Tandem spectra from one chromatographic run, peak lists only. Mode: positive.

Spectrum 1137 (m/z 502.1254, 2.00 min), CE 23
mz_array = [59.0491, 66.0278, 91.8630, 117.0911, 118.0947, 175.1325, 235.7433, 295.9182, 396.4118]
intensity_array = [70, 32, 34, 100, 34, 51, 30, 27, 28]

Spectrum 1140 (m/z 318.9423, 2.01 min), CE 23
mz_array = [275.0067, 276.9859, 291.0020, 293.0182, 304.9276, 305.0173, 318.9422]
intensity_array = [13, 5, 5, 2, 4, 100, 38]

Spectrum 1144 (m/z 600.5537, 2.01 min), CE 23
mz_array = [88.0146, 225.0527, 322.1772, 366.7203, 396.9038, 410.4880]
intensity_array = [62, 64, 67, 100, 68, 63]

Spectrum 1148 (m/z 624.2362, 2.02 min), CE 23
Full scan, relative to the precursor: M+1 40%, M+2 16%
mz_array = [239.0941, 314.1279, 533.0537, 535.7950]
intensity_array = [100, 68, 68, 73]

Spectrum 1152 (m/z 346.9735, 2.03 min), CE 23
mz_array = [210.8806, 276.9867, 291.0017, 294.9957, 305.0175, 309.0118, 317.0163, 323.0273, 331.0339, 332.9582, 346.9735]
intensity_array = [2, 8, 71, 2, 82, 10, 2, 6, 2, 9, 100]

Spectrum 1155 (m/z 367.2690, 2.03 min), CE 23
mz_array = [51.9610, 55.9906, 80.9478, 160.0426, 308.7622, 334.9557, 335.1067]
intensity_array = [20, 18, 58, 51, 23, 100, 23]

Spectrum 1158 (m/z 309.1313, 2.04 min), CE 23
mz_array = [56.0628, 80.9477, 82.9449, 174.0585, 177.1021, 294.9976, 309.1298]
intensity_array = [2, 13, 4, 12, 2, 2, 100]

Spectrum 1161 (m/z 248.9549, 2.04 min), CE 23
mz_array = [80.9479, 131.0175, 163.8522, 248.9549]
intensity_array = [10, 4, 3, 100]

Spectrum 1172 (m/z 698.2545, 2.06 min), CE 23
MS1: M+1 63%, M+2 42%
mz_array = [80.9478, 134.1760, 152.1602, 156.8673, 174.9755, 200.0455, 225.0427, 239.0950, 292.8775, 295.1027, 311.9741, 364.3738, 369.1224, 603.5983, 632.4596]
intensity_array = [68, 56, 51, 62, 55, 52, 69, 90, 52, 100, 50, 56, 95, 61, 58]

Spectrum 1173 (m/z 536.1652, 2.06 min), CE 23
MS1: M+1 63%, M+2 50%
mz_array = [70.0635, 78.9616, 80.9478, 87.8645, 146.0206, 246.1851, 281.0505, 299.0619, 304.9395, 309.3017, 415.0367, 501.5315, 503.1091]
intensity_array = [27, 26, 60, 25, 23, 27, 48, 100, 27, 23, 57, 32, 42]

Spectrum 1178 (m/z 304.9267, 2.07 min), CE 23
mz_array = [260.9911, 272.9906, 275.0068, 276.9860, 291.0017, 304.9268]
intensity_array = [12, 4, 5, 10, 100, 11]

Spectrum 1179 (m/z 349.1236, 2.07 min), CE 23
mz_array = [62.9817, 79.9860, 109.0244, 155.8203, 171.0868, 189.0499, 233.0401, 289.1019, 292.9989, 307.0139, 319.0456, 320.0866, 349.1234]
intensity_array = [9, 6, 5, 6, 6, 42, 12, 33, 35, 29, 6, 6, 100]

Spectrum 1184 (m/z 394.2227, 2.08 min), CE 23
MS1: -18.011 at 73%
mz_array = [67.9549, 80.9479, 93.0632, 160.8613, 202.0656, 227.9932, 319.9435, 333.9561, 339.2964, 347.9749, 380.0017]
intensity_array = [56, 81, 52, 61, 100, 55, 66, 81, 59, 59, 100]

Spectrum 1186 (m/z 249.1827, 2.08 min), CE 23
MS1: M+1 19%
mz_array = [69.9949, 75.0443, 80.9477, 81.0821, 103.9235, 189.9587, 249.1826]
intensity_array = [1, 1, 2, 1, 1, 1, 100]

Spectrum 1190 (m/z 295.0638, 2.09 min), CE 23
mz_array = [96.8645, 102.8568, 145.0048, 214.0149, 267.0670, 269.9293, 295.0659]
intensity_array = [45, 44, 61, 46, 54, 46, 100]

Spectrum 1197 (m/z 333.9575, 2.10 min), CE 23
mz_array = [112.1509, 117.0087, 172.8440, 276.0086, 292.0025, 306.0207, 319.9435, 325.7999, 333.9584]
intensity_array = [7, 7, 7, 6, 26, 7, 8, 7, 100]

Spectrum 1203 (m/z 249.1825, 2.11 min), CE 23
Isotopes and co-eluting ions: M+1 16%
mz_array = [62.9423, 63.9531, 80.0432, 80.9479, 82.9447, 131.8660, 142.9765]
intensity_array = [79, 74, 71, 100, 97, 67, 83]

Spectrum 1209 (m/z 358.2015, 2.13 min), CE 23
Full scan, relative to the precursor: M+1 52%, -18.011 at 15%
mz_array = [52.0248, 80.9479, 86.9166, 96.8690]
intensity_array = [85, 100, 76, 75]

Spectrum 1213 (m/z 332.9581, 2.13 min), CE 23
mz_array = [67.9932, 80.9477, 82.9449, 103.0207, 117.8790, 275.0072, 276.9861, 291.0014, 294.9984, 303.0378, 305.0171, 309.0130, 318.9430, 332.9580]
intensity_array = [2, 2, 3, 2, 2, 6, 8, 17, 2, 2, 14, 3, 7, 100]

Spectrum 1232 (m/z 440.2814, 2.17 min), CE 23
mz_array = [52.0663, 80.9479, 181.1611, 230.9335, 311.1297, 331.7675, 425.9509, 426.9479]
intensity_array = [10, 20, 12, 11, 100, 13, 75, 42]

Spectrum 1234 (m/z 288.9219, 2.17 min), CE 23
mz_array = [76.0240, 90.9766, 148.8623, 178.1483, 220.9344, 275.0073]
intensity_array = [35, 78, 33, 33, 100, 57]

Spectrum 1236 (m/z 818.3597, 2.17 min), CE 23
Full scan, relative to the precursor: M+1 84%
mz_array = [113.0597, 179.1939, 202.0889, 232.1153, 251.1159, 287.1135, 474.1062, 542.9240, 641.3413, 716.9061, 729.3143]
intensity_array = [100, 6, 13, 8, 6, 8, 7, 7, 8, 7, 14]

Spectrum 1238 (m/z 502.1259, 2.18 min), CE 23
mz_array = [59.0492, 99.9445, 117.0910, 119.0832, 202.0890, 210.0864, 213.8654, 236.1332]
intensity_array = [100, 36, 74, 41, 78, 44, 43, 37]

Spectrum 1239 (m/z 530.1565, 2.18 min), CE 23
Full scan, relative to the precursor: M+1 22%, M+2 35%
mz_array = [58.8943, 80.9477, 102.0385, 168.8845, 202.0657, 210.9160, 419.8796, 498.9328]
intensity_array = [42, 46, 38, 32, 51, 39, 34, 100]

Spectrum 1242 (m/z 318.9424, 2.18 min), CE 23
mz_array = [275.0068, 276.9863, 291.0005, 304.9278, 305.0173, 318.9419]
intensity_array = [15, 4, 7, 2, 100, 31]

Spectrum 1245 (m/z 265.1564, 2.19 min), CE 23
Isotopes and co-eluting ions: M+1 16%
mz_array = [58.0544, 59.0599, 118.1537, 202.0889]
intensity_array = [61, 66, 54, 100]

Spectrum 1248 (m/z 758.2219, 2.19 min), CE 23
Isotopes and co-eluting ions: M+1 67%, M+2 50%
mz_array = [80.9480, 91.0575, 149.0452, 167.0553, 202.0888, 221.0848, 225.0443, 239.0955, 281.0512, 295.1047, 299.0616, 341.0191, 355.0695, 359.0289, 369.1244, 415.0362, 429.0885, 503.1073]
intensity_array = [16, 7, 8, 11, 7, 17, 10, 23, 36, 7, 100, 7, 47, 52, 8, 44, 74, 60]

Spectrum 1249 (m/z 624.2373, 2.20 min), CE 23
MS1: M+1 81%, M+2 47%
mz_array = [126.1293, 149.1978, 221.0849, 239.0957, 490.8902]
intensity_array = [67, 77, 94, 100, 79]

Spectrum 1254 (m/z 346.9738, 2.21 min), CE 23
mz_array = [58.9078, 73.0275, 244.2801, 276.9858, 291.0017, 305.0175, 309.0110, 323.0282, 332.9583, 346.9734]
intensity_array = [3, 3, 3, 11, 79, 87, 13, 5, 12, 100]

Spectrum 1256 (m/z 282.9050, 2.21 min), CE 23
mz_array = [67.0919, 90.8943, 166.0560, 195.8312]
intensity_array = [69, 78, 100, 82]

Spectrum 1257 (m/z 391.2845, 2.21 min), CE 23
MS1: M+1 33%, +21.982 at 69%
mz_array = [50.0224, 60.0638, 101.9615, 101.9876, 140.8554, 163.9455, 168.0811, 189.8288, 192.9463, 204.2059]
intensity_array = [94, 100, 89, 75, 75, 85, 76, 89, 78, 82]

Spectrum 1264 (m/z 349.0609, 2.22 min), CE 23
mz_array = [71.0543, 93.9189, 128.0528, 189.0496, 289.1021, 292.9991, 307.0159]
intensity_array = [22, 25, 25, 73, 78, 100, 81]

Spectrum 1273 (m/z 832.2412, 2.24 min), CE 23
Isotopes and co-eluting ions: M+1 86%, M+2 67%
mz_array = [221.0837, 239.0955, 258.7224, 281.0517, 299.0623, 355.0703, 359.0296, 394.0479, 415.0354, 429.0864, 462.3022, 500.1937, 503.1036]
intensity_array = [14, 22, 9, 16, 24, 100, 14, 8, 12, 14, 9, 9, 12]

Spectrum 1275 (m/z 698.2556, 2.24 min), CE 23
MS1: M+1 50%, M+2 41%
mz_array = [80.9479, 234.8984, 299.0629, 340.3366, 373.1571, 374.2980, 427.0241, 477.0152]
intensity_array = [100, 41, 44, 40, 40, 40, 41, 37]

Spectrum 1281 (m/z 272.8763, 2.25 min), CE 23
mz_array = [58.0628, 64.0877, 80.1159, 222.2506, 260.9912]
intensity_array = [19, 19, 17, 16, 100]

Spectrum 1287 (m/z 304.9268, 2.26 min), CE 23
mz_array = [260.9915, 272.9912, 275.0069, 276.9865, 287.0079, 291.0019, 304.9269]
intensity_array = [12, 5, 6, 9, 3, 100, 9]

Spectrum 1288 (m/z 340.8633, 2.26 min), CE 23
mz_array = [126.0247, 171.1018, 187.0511, 243.3036, 263.9790]
intensity_array = [64, 100, 71, 63, 69]

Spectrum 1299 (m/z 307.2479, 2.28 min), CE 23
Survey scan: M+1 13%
mz_array = [80.9479, 95.9192, 114.9740, 126.9299, 136.8339, 174.1592, 187.8864, 192.2211, 201.1025, 224.8520, 292.9980]
intensity_array = [16, 13, 15, 12, 13, 12, 13, 13, 14, 13, 100]

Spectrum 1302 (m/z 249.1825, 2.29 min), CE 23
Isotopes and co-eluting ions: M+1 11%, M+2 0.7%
mz_array = [248.9549, 249.1823]
intensity_array = [4, 100]

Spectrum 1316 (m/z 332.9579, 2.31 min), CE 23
mz_array = [61.0124, 84.8714, 128.9210, 275.0070, 276.9861, 291.0020, 293.0174, 303.0379, 305.0175, 318.9416, 332.9581]
intensity_array = [4, 3, 3, 14, 9, 21, 4, 9, 32, 8, 100]

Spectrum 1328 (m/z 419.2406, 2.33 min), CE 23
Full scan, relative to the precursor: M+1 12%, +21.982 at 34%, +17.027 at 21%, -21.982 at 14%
mz_array = [54.0167, 79.0479, 80.9476, 83.9041, 114.8966, 225.1878, 258.7220, 264.0280, 319.8297, 350.8928, 419.2404]
intensity_array = [2, 2, 3, 2, 2, 2, 2, 2, 2, 2, 100]

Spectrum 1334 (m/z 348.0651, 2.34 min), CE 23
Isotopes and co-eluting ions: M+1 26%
mz_array = [198.9741, 274.0591, 292.0019, 306.0167, 333.9577]
intensity_array = [21, 25, 82, 100, 44]

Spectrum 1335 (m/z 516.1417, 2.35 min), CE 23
mz_array = [70.9412, 74.6903, 99.4840, 100.2731, 104.5183, 122.4797, 133.6228, 138.3156, 138.8188, 142.7928, 146.7531, 147.3403, 158.2373, 176.8513, 230.4199, 306.4962, 338.4936]
intensity_array = [76, 79, 70, 85, 69, 80, 82, 81, 82, 90, 73, 93, 100, 85, 77, 89, 76]

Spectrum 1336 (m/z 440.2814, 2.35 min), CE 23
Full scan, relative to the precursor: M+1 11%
mz_array = [52.0605, 54.9478, 80.9479, 272.0302, 328.0660, 359.7204, 426.9503]
intensity_array = [36, 37, 64, 41, 36, 38, 100]

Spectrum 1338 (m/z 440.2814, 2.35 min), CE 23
mz_array = [80.9478, 124.0717, 311.1298, 425.9524, 426.9472]
intensity_array = [11, 12, 100, 47, 26]

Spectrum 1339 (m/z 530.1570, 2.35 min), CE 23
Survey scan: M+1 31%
mz_array = [80.7781, 80.9476, 82.2645, 108.7188, 246.5469, 258.6631, 307.4326, 498.9330, 527.4395]
intensity_array = [44, 47, 33, 33, 33, 38, 37, 100, 40]

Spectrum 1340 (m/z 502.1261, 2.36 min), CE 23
mz_array = [117.0914, 119.8836, 136.8662, 198.1248, 281.9564, 379.0019, 440.4412]
intensity_array = [100, 70, 75, 68, 69, 87, 78]

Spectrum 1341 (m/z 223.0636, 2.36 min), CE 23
mz_array = [110.1192, 144.0687, 144.9854, 151.1447, 223.0634]
intensity_array = [11, 10, 11, 13, 100]

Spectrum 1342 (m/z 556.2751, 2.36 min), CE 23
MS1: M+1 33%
mz_array = [65.9696, 69.9056, 97.1102, 104.1084, 126.9092, 258.9467, 391.4102]
intensity_array = [82, 93, 97, 86, 87, 88, 100]

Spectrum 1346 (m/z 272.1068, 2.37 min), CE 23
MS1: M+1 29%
mz_array = [122.1138, 176.0401, 253.0378, 260.9902, 272.1068]
intensity_array = [6, 6, 6, 11, 100]

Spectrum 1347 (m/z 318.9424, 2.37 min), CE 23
mz_array = [58.9012, 62.9972, 275.0074, 276.9865, 286.1616, 287.0074, 291.0019, 293.0185, 305.0174, 318.9425]
intensity_array = [2, 2, 16, 3, 3, 4, 5, 3, 100, 41]

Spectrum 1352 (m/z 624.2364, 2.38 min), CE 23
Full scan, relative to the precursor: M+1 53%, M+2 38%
mz_array = [67.0913, 79.8834, 80.9478, 82.9001, 222.1102, 272.8220, 534.5543]
intensity_array = [82, 88, 100, 92, 84, 86, 87]

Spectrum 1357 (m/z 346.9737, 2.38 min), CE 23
mz_array = [69.0473, 72.0176, 95.0563, 194.8798, 210.1743, 217.8617, 270.0648, 276.9865, 291.0018, 295.9427, 305.0175, 309.0123, 323.0286, 332.9582, 346.9738]
intensity_array = [4, 4, 4, 4, 4, 4, 4, 6, 65, 4, 63, 12, 6, 7, 100]

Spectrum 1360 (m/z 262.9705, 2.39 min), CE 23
mz_array = [248.9547, 262.9704]
intensity_array = [23, 100]

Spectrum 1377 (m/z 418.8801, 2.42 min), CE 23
mz_array = [69.0940, 82.0944, 88.8920, 104.1095, 120.9253, 200.1425, 211.2658, 406.8735]
intensity_array = [73, 67, 78, 74, 81, 79, 100, 75]

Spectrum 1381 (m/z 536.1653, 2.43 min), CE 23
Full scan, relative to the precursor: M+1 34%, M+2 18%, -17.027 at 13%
mz_array = [71.8948, 149.0448, 280.7612, 281.0518, 299.0616, 373.3349, 415.0372, 503.1082]
intensity_array = [18, 26, 20, 28, 100, 20, 44, 34]

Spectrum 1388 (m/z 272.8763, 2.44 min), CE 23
mz_array = [78.9410, 260.9914]
intensity_array = [47, 100]

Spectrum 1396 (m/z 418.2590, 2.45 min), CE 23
mz_array = [82.0105, 228.2414, 298.7819, 312.1949, 350.8913, 371.3160, 380.1173]
intensity_array = [60, 66, 64, 61, 100, 65, 67]

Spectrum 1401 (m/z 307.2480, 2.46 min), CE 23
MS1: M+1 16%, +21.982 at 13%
mz_array = [65.0975, 292.9981]
intensity_array = [18, 100]

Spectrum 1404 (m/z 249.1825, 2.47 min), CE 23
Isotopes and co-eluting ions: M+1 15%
mz_array = [248.9545, 249.1824]
intensity_array = [2, 100]

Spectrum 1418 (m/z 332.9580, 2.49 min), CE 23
mz_array = [69.9441, 80.9481, 82.9449, 83.8738, 108.0705, 109.1043, 145.1348, 204.9627, 275.0069, 291.0016, 305.0171, 332.9583]
intensity_array = [6, 5, 5, 5, 6, 5, 6, 7, 16, 22, 22, 100]

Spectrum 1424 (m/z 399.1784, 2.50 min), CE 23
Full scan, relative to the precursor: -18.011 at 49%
mz_array = [101.0401, 114.8949, 114.9019, 129.1674, 399.1777]
intensity_array = [3, 3, 3, 4, 100]

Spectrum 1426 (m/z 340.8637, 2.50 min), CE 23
mz_array = [137.5762, 141.2867, 141.3076, 160.3922, 183.0980, 321.6929]
intensity_array = [92, 100, 88, 77, 91, 74]

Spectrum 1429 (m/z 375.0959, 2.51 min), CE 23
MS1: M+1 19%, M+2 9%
mz_array = [61.9308, 74.9655, 75.0089, 116.0273, 149.0062, 202.0451, 276.9858, 291.0018, 309.0125, 312.7055, 332.9578, 369.3226, 375.0970]
intensity_array = [3, 3, 3, 3, 3, 4, 32, 100, 11, 3, 8, 3, 4]

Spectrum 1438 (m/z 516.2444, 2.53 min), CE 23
mz_array = [77.0531, 92.0612, 186.1229, 197.2348, 269.0006, 294.7972, 403.7308, 471.8233, 488.3517, 516.2438]
intensity_array = [8, 7, 7, 7, 7, 7, 8, 7, 8, 100]

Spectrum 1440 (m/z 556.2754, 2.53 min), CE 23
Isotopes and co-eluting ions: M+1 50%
mz_array = [116.0962, 192.0933, 287.0990, 371.2292, 383.1952, 516.2588]
intensity_array = [96, 85, 100, 87, 91, 94]

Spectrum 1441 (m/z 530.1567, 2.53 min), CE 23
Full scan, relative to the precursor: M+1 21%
mz_array = [61.9914, 396.1123, 421.7556, 523.8493]
intensity_array = [90, 100, 92, 100]

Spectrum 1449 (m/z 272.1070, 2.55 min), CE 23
mz_array = [55.9808, 68.9625, 81.9219, 84.1044, 225.8842, 272.1071]
intensity_array = [7, 6, 5, 7, 6, 100]

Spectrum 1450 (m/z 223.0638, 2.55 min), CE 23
mz_array = [91.8626, 207.0332, 223.0638]
intensity_array = [12, 12, 100]

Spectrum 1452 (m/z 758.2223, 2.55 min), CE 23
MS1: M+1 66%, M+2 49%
mz_array = [80.9479, 149.0450, 167.0557, 221.0851, 225.0434, 239.0955, 281.0507, 295.1035, 299.0617, 341.0184, 355.0701, 359.0280, 369.1243, 415.0360, 429.0879, 503.1072, 588.4263, 758.2212]
intensity_array = [11, 9, 12, 17, 12, 17, 29, 7, 100, 11, 36, 35, 5, 43, 49, 50, 5, 7]

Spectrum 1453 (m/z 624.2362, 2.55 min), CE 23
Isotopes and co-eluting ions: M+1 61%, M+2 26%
mz_array = [79.0082, 129.8876, 174.8919, 175.7895, 255.7367, 291.7418, 295.1035, 301.3587, 352.7124, 359.4184, 599.8272, 616.2441]
intensity_array = [81, 67, 79, 68, 73, 71, 100, 56, 68, 58, 66, 73]

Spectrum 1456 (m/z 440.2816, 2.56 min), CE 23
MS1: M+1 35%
mz_array = [82.9508, 311.1301, 425.9521, 426.9483]
intensity_array = [25, 100, 68, 39]

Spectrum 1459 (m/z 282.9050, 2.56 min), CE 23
mz_array = [74.9746]
intensity_array = [100]

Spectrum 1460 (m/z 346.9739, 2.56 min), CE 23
mz_array = [275.0077, 276.1822, 291.0017, 305.0172, 332.9583, 346.9737]
intensity_array = [8, 7, 41, 86, 9, 100]

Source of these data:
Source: Homo sapiens
MS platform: Thermo Orbitrap Exploris 240
Preparation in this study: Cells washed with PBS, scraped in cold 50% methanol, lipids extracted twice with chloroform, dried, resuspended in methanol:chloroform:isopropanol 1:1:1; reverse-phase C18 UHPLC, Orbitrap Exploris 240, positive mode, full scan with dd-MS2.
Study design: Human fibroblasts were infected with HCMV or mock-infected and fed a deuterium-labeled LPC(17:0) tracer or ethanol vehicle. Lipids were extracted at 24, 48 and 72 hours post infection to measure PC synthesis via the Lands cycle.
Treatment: mock infection
Material: cultured fibroblast cells
Strain: HFF-hTERT fibroblasts
Time: 72 hours post infection
Dataset: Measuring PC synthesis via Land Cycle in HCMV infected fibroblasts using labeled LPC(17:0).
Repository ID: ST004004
